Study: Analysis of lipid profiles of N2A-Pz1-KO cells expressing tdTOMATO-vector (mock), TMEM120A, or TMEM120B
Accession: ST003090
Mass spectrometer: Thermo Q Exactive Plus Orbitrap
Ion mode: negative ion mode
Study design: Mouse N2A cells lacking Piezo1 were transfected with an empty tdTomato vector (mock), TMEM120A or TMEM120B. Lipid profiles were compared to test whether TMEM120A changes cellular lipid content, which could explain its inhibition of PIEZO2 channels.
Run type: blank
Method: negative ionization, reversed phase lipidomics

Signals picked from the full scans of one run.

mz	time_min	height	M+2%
373.010	16.08	2.3e4	-
295.228	16.08	2.3e4	-
313.191	16.08	1.8e4	-
498.170	16.08	1.8e4	-
221.082	16.08	1.8e4	-
203.941	16.08	1.7e4	-
434.865	16.09	1.9e4	-
231.124	16.09	1.9e4	-
227.165	16.09	3.5e4	-
201.941	16.09	3.5e4	-
454.991	16.09	2.6e4	-
430.057	16.09	2.0e4	-
627.948	16.09	1.8e4	-
267.144	16.10	5.6e4	-
204.940	16.10	4.4e4	-
261.134	16.10	2.0e4	-
278.153	16.10	1.8e4	-
450.245	16.11	2.8e4	-
256.934	16.11	1.8e4	-
1053.887	16.12	7.1e4	-
412.343	16.12	2.3e4	-
371.124	16.12	2.0e4	-
298.247	16.12	1.8e4	-
201.113	16.13	4.3e4	-
319.864	16.13	2.6e4	-
423.420	16.13	2.1e4	-
320.901	16.14	2.7e4	-
259.119	16.14	2.2e4	-
529.273	16.14	2.2e4	-
273.098	16.14	1.8e4	-
374.028	16.15	2.3e4	-
285.083	16.15	2.3e4	-
203.023	16.15	3.4e4	-
259.908	16.15	2.2e4	-
213.077	16.15	1.9e4	-
364.979	16.17	1.9e4	-
383.175	16.17	1.8e4	-
316.059	16.17	1.7e4	-
343.864	16.18	2.1e4	-
269.139	16.18	1.7e4	-
